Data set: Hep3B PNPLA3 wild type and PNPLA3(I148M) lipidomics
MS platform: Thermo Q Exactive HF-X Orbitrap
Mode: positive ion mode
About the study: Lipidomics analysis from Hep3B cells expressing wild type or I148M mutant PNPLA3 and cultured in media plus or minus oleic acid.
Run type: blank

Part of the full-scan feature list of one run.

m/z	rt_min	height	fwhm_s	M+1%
1068.0749	23.42	1.8e5	37	-
399.3467	23.42	1.5e5	11	-
285.2422	23.44	5.3e5	354	-
635.5772	23.44	1.8e5	22	-
209.1535	23.44	1.6e5	100	-
214.2130	23.45	3.1e5	22	-
274.1881	23.45	1.6e5	35	-
386.1959	23.47	1.5e5	20	-
587.5489	23.48	1.5e5	10	-
247.0924	23.49	1.8e5	79	-
267.1951	23.49	1.4e5	5	-
675.6223	23.51	2.3e5	159	-
552.4859	23.51	1.9e5	9	-
744.6438	23.52	1.5e5	15	-
645.6290	23.54	3.5e5	65	-
623.5406	23.54	2.6e5	105	-
707.0823	23.54	1.9e5	52	-
312.9881	23.54	1.4e5	15	-
992.9527	23.55	1.9e5	6	70
1013.0177	23.55	1.6e5	7	-
965.8630	23.55	1.5e5	58	-
567.5728	23.55	1.4e5	22	-
216.1594	23.57	1.5e5	52	-
407.4244	23.57	1.5e5	22	-
216.1957	23.57	1.5e5	58	-
294.1482	23.57	1.4e5	14	-
278.9651	23.58	1.6e5	28	-
270.2790	23.60	1.6e5	26	-
591.5650	23.60	1.5e5	20	-
577.5724	23.61	2.0e5	99	-
233.1534	23.61	1.6e5	8	-
538.5106	23.61	1.5e5	20	-
510.4775	23.63	2.5e5	194	-
374.3016	23.64	1.7e5	49	-
463.4870	23.64	1.7e5	11	-
775.6727	23.64	1.5e5	20	-
313.2362	23.66	1.7e5	60	-
353.2489	23.66	1.6e5	26	-
283.2260	23.67	1.7e5	17	-
241.2160	23.67	1.5e5	14	-
1163.0877	23.69	5.8e5	7	74
297.2418	23.69	2.1e5	115	-
463.3532	23.69	1.8e5	43	-
439.2305	23.69	1.7e5	155	-
243.2065	23.69	1.5e5	48	-
537.5061	23.70	4.3e5	204	-
647.6449	23.70	2.4e5	37	-
269.2108	23.70	2.2e5	120	-
745.6940	23.70	2.1e5	76	-
565.4618	23.70	1.5e5	7	-
814.7742	23.72	2.4e5	88	-
761.5818	23.72	1.7e5	68	-
341.2666	23.73	1.6e5	13	-
774.6706	23.74	1.8e5	143	-
423.4195	23.74	1.5e5	22	-
816.7179	23.76	1.7e5	19	-
607.3907	23.77	1.8e5	51	-
693.6868	23.77	1.6e5	19	-
288.2532	23.77	1.4e5	19	-
1022.1019	23.77	1.4e5	24	-
697.6459	23.79	2.8e5	37	-
1284.1601	23.79	1.9e5	74	-
563.5338	23.79	1.8e5	37	-
1041.9280	23.79	1.7e5	43	-
567.5730	23.80	1.6e5	8	-
288.9218	23.82	2.0e5	45	-
239.1276	23.82	1.9e5	121	-
577.5722	23.82	1.8e5	8	-
708.4935	23.82	1.7e5	41	-
372.3209	23.82	1.5e5	23	-
744.6968	23.83	3.0e5	15	-
966.0398	23.83	2.2e5	140	-
355.2826	23.83	1.7e5	49	-
546.5271	23.83	1.5e5	18	-
566.5431	23.83	1.5e5	25	-
223.1691	23.85	1.8e5	34	-
1021.0989	23.85	1.8e5	19	-
261.1096	23.85	1.5e5	17	-
316.2845	23.86	2.0e5	74	-
350.2664	23.88	2.6e5	137	-
393.2975	23.88	2.0e5	36	-
257.1361	23.88	1.8e5	49	-
469.3926	23.89	2.0e5	23	-
299.2213	23.89	1.4e5	41	-
413.2661	23.89	1.4e5	42	-
761.6946	23.91	3.2e5	68	-
211.1691	23.91	1.5e5	24	-
681.6852	23.91	1.4e5	20	-
568.4803	23.92	2.7e5	21	-
701.5469	23.92	2.6e5	52	-
939.8481	23.92	2.6e5	21	-
330.3001	23.92	1.7e5	34	-
701.5608	23.92	1.6e5	10	-
251.2004	23.92	1.5e5	62	-
353.2489	23.92	1.4e5	5	-
539.4466	23.94	4.5e5	106	-
214.2114	23.94	3.1e5	27	-
280.2633	23.94	1.8e5	44	-
269.0742	23.95	1.7e5	75	-
269.2473	23.97	2.6e5	9	-
287.0805	23.97	2.2e5	96	-
1012.9166	23.97	2.0e5	19	-
1268.1415	23.97	1.6e5	11	-
518.2593	23.97	1.6e5	36	-
716.6644	23.97	1.5e5	21	-
497.4228	23.98	2.7e5	22	-
204.1230	23.98	1.5e5	54	-
616.4907	23.98	1.5e5	14	-
549.5408	24.00	2.5e5	105	-
539.5413	24.00	1.6e5	11	-
239.1639	24.01	2.1e5	142	-
267.1951	24.02	1.4e5	18	-
538.5104	24.04	1.6e5	25	-
207.1590	24.04	1.5e5	58	-
1021.0213	24.05	1.5e5	11	-
389.2505	24.05	1.4e5	5	-
993.0673	24.07	2.4e5	33	-
791.5915	24.07	2.1e5	94	-
635.5772	24.07	1.5e5	19	-
423.4195	24.07	1.5e5	29	-
941.9622	24.07	1.5e5	11	-
558.4216	24.07	1.5e5	5	-
285.1694	24.08	2.1e5	100	-
284.2946	24.08	1.9e5	101	-
581.4938	24.08	1.8e5	22	-
800.7229	24.10	2.3e5	86	-
218.1386	24.10	1.5e5	19	-
759.7134	24.11	1.6e5	41	-
247.0924	24.13	1.8e5	23	-
294.2425	24.13	1.5e5	53	-
327.2518	24.14	1.7e5	47	-
646.6324	24.14	1.5e5	4	-
493.4771	24.16	2.5e5	188	-
355.2823	24.16	1.8e5	23	-
283.2260	24.16	1.7e5	67	-
547.2880	24.17	3.0e5	84	-
237.1848	24.17	1.8e5	39	-
228.1957	24.19	3.7e5	270	-
604.3841	24.19	3.5e5	177	-
641.5948	24.19	1.9e5	51	-
341.2666	24.19	1.8e5	26	-
313.2361	24.19	1.4e5	10	-
744.6433	24.20	2.1e5	80	-
804.6038	24.20	2.0e5	63	-
563.5335	24.20	1.8e5	19	-
698.6491	24.20	1.5e5	21	-
783.6704	24.22	1.5e5	5	-
881.9450	24.22	1.5e5	11	-
574.5588	24.22	1.5e5	10	-
816.7180	24.22	1.5e5	28	-
566.5433	24.23	2.0e5	56	-
587.5492	24.23	1.4e5	15	-
214.2144	24.25	2.7e5	23	-
732.6606	24.25	2.0e5	104	-
649.6593	24.25	1.8e5	64	-
277.2160	24.25	1.8e5	57	-
733.5498	24.25	1.8e5	64	-
339.3450	24.26	2.8e5	210	-
577.5726	24.26	1.9e5	47	-
251.2004	24.26	1.8e5	30	-
760.6913	24.27	6.6e5	496	-
567.4764	24.27	5.7e5	160	-
743.6776	24.27	4.6e5	135	-
594.6004	24.27	1.9e5	72	-
400.2539	24.27	1.9e5	120	-
535.5451	24.27	1.5e5	26	-
469.3925	24.27	1.5e5	16	-
637.5957	24.27	1.5e5	6	-
285.1307	24.29	4.7e5	210	-
343.1725	24.29	4.6e5	425	-
830.7697	24.29	3.7e5	175	-
699.6380	24.29	2.2e5	126	-
307.2247	24.29	1.8e5	34	-
681.6849	24.29	1.6e5	5	-
565.4617	24.29	1.6e5	43	-
740.7043	24.30	2.0e5	24	-
421.2006	24.30	1.8e5	104	-
731.6873	24.30	1.7e5	9	-
206.1022	24.30	1.6e5	103	-
593.5314	24.30	1.5e5	13	-
288.2532	24.30	1.5e5	52	-
635.5771	24.32	1.7e5	19	-
273.1847	24.33	6.6e5	252	-
319.2841	24.33	1.8e5	16	-
335.2206	24.33	1.6e5	63	-
505.5098	24.35	1.7e5	11	-
279.0932	24.36	2.7e5	146	-
253.2160	24.36	1.6e5	14	-
308.2428	24.36	1.4e5	38	-
638.6268	24.39	2.9e5	68	-
255.2317	24.39	1.7e5	62	-
269.0742	24.39	1.5e5	57	-
539.3115	24.41	2.9e5	34	-
395.3553	24.41	1.7e5	57	-
1012.9165	24.41	1.6e5	14	-
274.1881	24.41	1.5e5	32	-
287.0805	24.41	1.5e5	30	-
760.6748	24.42	5.9e5	38	-
783.6707	24.42	1.8e5	8	-
696.2181	24.42	1.7e5	17	-
281.2473	24.42	1.7e5	83	-
267.1950	24.42	1.6e5	17	-
330.3000	24.42	1.5e5	41	-
677.6618	24.44	1.6e5	35	-
211.1691	24.45	1.7e5	19	-
1012.0125	24.45	1.6e5	19	-
709.6876	24.47	3.4e5	100	-
745.6939	24.47	2.0e5	13	-
704.6583	24.47	1.6e5	12	-
539.5415	24.47	1.5e5	33	-
313.2360	24.48	1.5e5	27	-
211.1328	24.50	7.6e5	356	-
797.6871	24.50	1.8e5	80	-
246.1698	24.50	1.6e5	27	-
221.1535	24.50	1.5e5	51	-
965.8631	24.51	1.8e5	52	-
820.5982	24.51	1.6e5	55	-
277.2160	24.51	1.5e5	25	-
513.3038	24.52	2.6e5	42	-
409.3708	24.52	1.8e5	34	-
272.2218	24.52	1.5e5	15	-
605.6036	24.52	1.5e5	14	-
775.6726	24.52	1.4e5	23	-
748.6660	24.54	1.9e5	26	-
291.2527	24.55	1.9e5	79	-
1041.9279	24.55	1.7e5	56	-
551.2402	24.57	2.9e5	119	-
747.5651	24.58	2.8e5	27	-
717.5557	24.58	1.9e5	78	-
225.1848	24.58	1.4e5	32	-
353.2297	24.58	1.4e5	19	-
372.3208	24.60	1.7e5	58	-
505.0436	24.60	1.7e5	169	-
759.7139	24.60	1.7e5	7	-
624.5433	24.60	1.7e5	23	-
593.4926	24.60	1.6e5	6	-
327.2515	24.60	1.6e5	23	-
293.2101	24.60	1.5e5	23	-
635.5769	24.60	1.4e5	27	-
406.3289	24.61	3.0e5	149	-
341.3049	24.61	2.1e5	28	-
607.5456	24.63	2.7e5	30	-
271.1690	24.63	1.6e5	35	-
737.5093	24.63	1.6e5	118	-
423.4194	24.63	1.5e5	4	-
449.4342	24.63	1.5e5	25	-
637.5955	24.63	1.4e5	36	-
214.2139	24.64	2.3e5	16	-
209.0808	24.64	1.6e5	29	-
831.7734	24.67	2.2e5	78	-
646.6327	24.67	1.7e5	4	-
312.9880	24.67	1.5e5	29	-
425.3642	24.69	1.7e5	95	-
341.3159	24.69	1.7e5	34	-
247.0923	24.70	1.9e5	36	-
241.2161	24.70	1.8e5	66	-
537.4307	24.70	1.5e5	11	-
701.5469	24.72	2.6e5	17	-
999.8729	24.72	1.7e5	11	-
1007.8615	24.72	1.6e5	18	-
725.6541	24.73	4.2e5	83	-
693.6864	24.73	1.6e5	30	-
243.2065	24.73	1.6e5	27	-
235.1005	24.73	1.5e5	27	-
299.2212	24.73	1.4e5	17	-
256.2633	24.75	5.8e5	286	25
704.6586	24.75	1.9e5	19	-
355.2820	24.75	1.8e5	20	-
302.1960	24.75	1.7e5	105	-
736.5415	24.75	1.6e5	42	-
518.2595	24.75	1.5e5	13	-
739.7027	24.76	3.8e5	124	-
573.2957	24.76	2.3e5	53	-
553.5003	24.76	2.0e5	20	-
731.6874	24.76	1.9e5	17	-
307.2247	24.76	1.5e5	21	-
748.6659	24.78	2.3e5	15	-
565.4621	24.78	1.6e5	14	-
248.1241	24.78	1.5e5	8	-
591.5644	24.78	1.5e5	20	-
216.1957	24.78	1.5e5	22	-
523.4522	24.80	2.8e5	119	-
609.5249	24.80	1.8e5	24	-
272.2583	24.80	1.4e5	5	-
230.2478	24.82	2.0e5	228	-
732.6611	24.82	1.9e5	20	-
581.4933	24.82	1.4e5	27	-
595.5086	24.85	3.4e5	132	54
239.1275	24.85	1.6e5	38	-
701.5608	24.85	1.4e5	17	-
727.6687	24.86	4.5e5	331	-
1012.9177	24.86	2.0e5	13	-
716.6641	24.86	1.8e5	46	-
745.6907	24.86	1.7e5	21	-
421.2006	24.86	1.5e5	15	-
538.5096	24.86	1.4e5	24	-
739.5710	24.88	4.8e5	57	60
551.4831	24.88	3.8e5	108	-
420.3321	24.88	3.2e5	119	-
593.5685	24.88	2.9e5	133	-
733.5498	24.88	2.4e5	21	-
721.5849	24.88	2.1e5	96	-
496.3846	24.88	1.6e5	13	-
761.5818	24.88	1.5e5	15	-
574.5591	24.88	1.5e5	7	-
395.3555	24.88	1.5e5	20	-
940.8504	24.88	1.5e5	11	-
341.2666	24.88	1.4e5	10	-
758.6762	24.89	3.4e5	143	-
505.5097	24.89	1.7e5	7	-
760.6751	24.91	6.2e5	19	-
214.2117	24.91	2.7e5	9	-
775.7099	24.91	2.2e5	100	-
453.3973	24.91	2.2e5	19	-
563.5340	24.91	2.1e5	41	-
1021.0981	24.91	1.9e5	19	-
231.1590	24.91	1.9e5	39	-
314.1465	24.92	2.1e5	83	-
223.1691	24.92	1.5e5	26	-
386.1958	24.94	1.7e5	73	-
311.2943	24.94	1.4e5	8	-
443.3342	24.95	1.8e5	9	-
994.0719	24.95	1.6e5	7	-
581.5322	24.95	1.5e5	33	-
982.8607	24.97	2.0e5	9	-
492.3675	24.97	1.7e5	61	-
731.6879	24.97	1.6e5	4	-
710.6915	24.97	1.6e5	16	-
262.0502	24.98	3.7e5	19	-
513.4188	24.98	2.3e5	60	-
251.1851	24.98	2.2e5	39	-
518.2593	24.98	1.7e5	6	-
552.4858	24.98	1.5e5	36	-
743.6401	25.00	5.2e5	56	-
1029.9215	25.00	3.1e5	87	-
579.5145	25.00	3.0e5	111	-
547.0716	25.00	2.8e5	12	-
773.6879	25.00	2.7e5	49	-
243.0193	25.00	2.1e5	22	-
505.0437	25.00	1.7e5	9	-
443.1827	25.01	2.8e5	40	42
331.2089	25.01	2.3e5	24	-
463.3531	25.01	2.2e5	19	-
393.2975	25.01	1.9e5	16	-
328.1138	25.01	1.9e5	4	-
708.6073	25.03	5.4e5	23	26
441.2974	25.03	4.6e5	50	36
213.1095	25.03	4.3e5	201	-
345.8974	25.03	3.3e5	6	-
273.1671	25.03	3.1e5	126	-
555.3536	25.03	3.0e5	4	-
414.9397	25.03	2.9e5	5	-
511.3274	25.03	2.9e5	3	-
346.9523	25.03	2.7e5	4	-
278.9651	25.03	2.6e5	10	-
533.3408	25.03	2.6e5	4	-
577.3671	25.03	2.5e5	4	-
335.1251	25.03	2.4e5	76	-
708.4936	25.03	1.9e5	12	-
482.9275	25.03	1.8e5	4	-
413.2660	25.03	1.7e5	57	-
261.1095	25.03	1.7e5	45	-
587.5486	25.03	1.6e5	13	-
467.3007	25.03	1.5e5	4	-
430.9138	25.04	8.0e5	5	-
210.9777	25.04	5.9e5	5	-
215.1252	25.04	5.4e5	146	-
498.9010	25.04	4.6e5	4	-
277.9101	25.04	4.0e5	8	-
621.3929	25.04	3.1e5	4	-
643.4060	25.04	3.0e5	4	-
599.3801	25.04	3.0e5	4	-
566.8883	25.04	2.9e5	3	-
665.4198	25.04	2.9e5	4	45
261.1309	25.04	2.7e5	11	-
378.9003	25.04	2.5e5	4	-
295.9564	25.04	2.3e5	6	-
709.4458	25.04	2.0e5	4	65
413.8847	25.04	2.0e5	5	-
634.8753	25.04	1.9e5	4	-
351.0992	25.04	1.8e5	5	-
305.1571	25.04	1.7e5	9	-
457.2718	25.04	1.7e5	9	-
257.1360	25.04	1.5e5	41	-
242.9255	25.06	7.7e5	4	-
220.9347	25.06	6.5e5	6	-
272.9442	25.06	6.3e5	5	17
356.9092	25.06	4.6e5	5	-
340.9318	25.06	4.4e5	5	-
204.9572	25.06	4.0e5	5	-
424.8965	25.06	3.8e5	5	-
408.9197	25.06	3.0e5	5	-
310.9127	25.06	3.0e5	5	-
233.0785	25.06	2.5e5	10	-
492.8840	25.06	2.2e5	5	-
304.8958	25.06	2.1e5	5	-
476.9072	25.06	2.0e5	5	-
687.4322	25.06	2.0e5	4	-
446.8875	25.06	1.7e5	4	-
280.9922	25.06	1.6e5	5	-
